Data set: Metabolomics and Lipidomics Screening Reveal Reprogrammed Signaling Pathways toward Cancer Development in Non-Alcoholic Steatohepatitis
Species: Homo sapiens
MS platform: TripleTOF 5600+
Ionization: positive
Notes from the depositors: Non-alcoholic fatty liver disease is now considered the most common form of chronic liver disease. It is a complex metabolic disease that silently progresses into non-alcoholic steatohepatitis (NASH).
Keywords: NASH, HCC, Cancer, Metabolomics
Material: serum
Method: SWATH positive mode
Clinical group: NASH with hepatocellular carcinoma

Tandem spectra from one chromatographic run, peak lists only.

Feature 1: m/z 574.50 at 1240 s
517.3934 8
519.4092 7
521.4257 12
533.3950 5
535.4011 11
537.4090 5
550.3666 5
550.6296 11
551.3507 13
551.6226 6
553.3394 10
553.4107 9
554.3431 5
555.3518 15
555.4371 4
556.3607 5
556.4412 7
557.3664 100
558.3687 57
559.2784 4
559.3850 33
560.3753 13
561.3055 7
561.4092 14
562.4197 4
563.3662 17
564.3649 6
565.3621 8
567.2798 4
567.3272 4
569.3089 7
569.4359 5
570.4526 9
571.3427 23
571.4504 4
572.3398 6

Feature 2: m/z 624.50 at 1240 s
221.0844 18
281.0498 16
355.0656 57
356.0659 22
357.0613 19
579.3392 31
587.4260 19
591.4601 21
595.3079 16
600.4542 17
601.3900 37
603.3939 42
604.4375 17
605.3493 13
605.4102 30
606.3749 15
607.3593 18
608.3727 19
609.3004 19
609.4611 29
610.1779 100
610.3941 13
611.1788 65
611.3154 61
612.1861 44
613.1810 22
613.3322 23
614.1794 14
614.4667 29
615.4592 17
617.3835 24
617.4458 13
619.3957 22
621.4048 33
622.4106 23

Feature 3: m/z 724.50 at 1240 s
133.0868 8
157.1235 10
184.0749 15
215.1656 7
441.1895 7
633.2816 7
697.5179 12
700.5020 6
701.4187 15
702.5461 24
703.4587 7
703.5471 10
704.4654 7
704.5379 7
705.3631 6
706.4465 9
706.5496 8
707.3884 13
708.4573 8
708.5055 10
709.4491 15
710.4090 9
711.4255 7
713.4113 8
714.5338 100
715.3405 10
715.5432 43
716.3566 7
716.5316 18
717.4565 6
719.4655 14
719.5120 13
720.4602 7
721.3818 8
721.4653 8
722.4935 6

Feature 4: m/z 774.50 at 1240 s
184.0745 45
441.1830 21
751.1598 20
751.5369 44
752.4850 30
754.4788 30
755.4867 24
757.4833 30
757.6016 21
758.2198 65
758.5368 27
759.2202 58
759.3425 24
759.4553 30
759.5436 43
760.2182 45
760.5796 78
761.2194 24
761.4565 24
761.5401 31
761.5862 24
762.2233 22
762.5552 36
763.5108 27
764.4974 34
767.4929 100
768.4376 23
768.4919 53
769.4912 36
770.5571 41
771.4531 40
771.4977 26
772.3846 28

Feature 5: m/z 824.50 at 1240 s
184.0734 23
550.5174 100
551.5233 31
552.5262 16
566.5194 36
568.5172 44
569.5485 17
736.5227 19
801.5839 23
803.4624 39
803.5651 18
804.5580 31
805.0497 21
805.6091 40
806.5847 17
807.4610 21
808.5445 20
809.4092 18
809.5089 26
810.5464 95
811.5131 84
812.5276 44
813.5447 37
814.5363 17
814.6521 21
815.4652 20
815.6769 32
817.4733 32
817.6396 33
818.5623 26
819.5098 17
820.5947 25
822.5077 19

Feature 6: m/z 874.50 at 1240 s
479.2495 32
489.3634 24
680.4036 22
817.0586 21
850.5438 33
852.5145 56
853.0535 29
853.5463 39
854.5580 33
855.4027 22
855.5298 96
856.5433 57
857.5457 45
858.5166 25
859.0794 41
859.4893 36
860.5575 23
863.4951 49
865.5334 48
866.5350 100
867.3939 29
867.5040 50
867.5573 29
868.5178 22
868.6262 25
869.4900 33
870.5658 40
871.0804 59
871.5446 38
871.5894 22
872.5284 39

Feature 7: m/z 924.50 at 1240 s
465.3615 28
471.2377 33
481.3444 32
487.3424 43
489.3615 100
490.3623 81
491.3693 40
502.2891 31
503.3354 40
505.3309 45
507.3552 32
509.3250 27
527.1815 33
527.3135 33
531.3281 29
541.3857 41
900.5830 37
902.5034 29
903.4768 31
905.4828 34
906.2798 37
906.5401 45
908.2681 42
908.5901 35
909.2545 29
909.5674 34
910.4230 29
911.3644 60
914.5240 41
914.5952 29
915.1249 32
915.6291 26
917.4077 49
918.5715 32
922.0162 83
922.6514 69

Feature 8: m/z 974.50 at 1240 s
487.3300 47
489.3556 75
501.2880 40
503.3211 36
505.3291 51
507.3543 71
509.3293 29
511.3177 52
515.3447 31
517.2808 36
523.3197 37
525.2997 38
527.3208 51
529.3416 33
543.2944 39
545.3203 30
549.3227 61
579.3404 27
953.6651 58
954.6326 26
957.4944 52
957.6209 40
959.5532 27
961.5637 27
963.7263 26
964.5333 32
965.6601 43
966.7049 45
968.5153 32
970.1460 32
971.5585 26
972.6638 100

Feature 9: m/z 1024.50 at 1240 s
487.3481 45
489.3490 77
491.3062 52
505.3254 50
507.3638 36
508.3731 39
515.2710 34
527.3102 53
535.2604 34
535.3390 39
541.2786 40
543.2875 72
545.3136 52
561.3237 45
567.3058 46
569.3006 38
1003.6689 74
1004.7124 47
1005.6626 36
1007.6278 51
1007.6953 33
1008.6882 36
1009.5585 35
1009.6863 51
1010.5797 56
1011.6483 100
1012.6625 36
1013.5896 35
1013.7010 33
1014.9692 36
1015.6094 38
1017.7607 36
1018.5981 36
1019.6713 35
1021.5914 49
1022.2440 33

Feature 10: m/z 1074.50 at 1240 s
527.3127 39
529.3406 57
541.2852 49
543.2687 36
557.3633 46
583.2729 39
611.3217 36
633.2971 36
1052.1566 36
1052.5812 31
1053.3474 31
1054.6562 36
1056.6603 42
1057.3308 47
1057.7177 66
1058.4756 81
1059.3890 94
1059.7108 37
1060.5057 36
1061.0577 36
1061.6466 37
1061.7516 34
1063.6860 42
1063.7460 39
1065.6628 42
1067.6802 66
1068.5488 63
1068.7026 76
1068.8370 40
1069.6174 31
1069.7302 37
1071.6436 71
1072.7260 100

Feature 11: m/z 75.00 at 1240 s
50.0133 4
51.0202 8
53.0021 11
53.0383 7
55.0543 4
58.0648 3
59.0484 100
60.0529 6
61.0262 7
65.0384 5
69.0432 14
72.0797 3
73.0636 4

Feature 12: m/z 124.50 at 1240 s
55.0515 7
58.0658 9
59.0477 100
59.0714 11
61.0299 5
65.0376 42
66.0412 8
67.0528 6
70.0644 7
72.0816 19
73.0638 43
77.0368 27
79.0525 20
80.0487 6
81.0677 11
91.0509 22
93.0584 23
95.0789 7
100.0740 8
102.0447 6
103.0553 10
106.0619 10
107.0731 13
108.0789 20
109.0109 7
109.0776 13
110.0224 8
114.0912 25
115.0536 13
116.0670 5
118.0853 86
119.0497 8
119.0846 8
120.0844 9
121.0302 31
122.0957 17
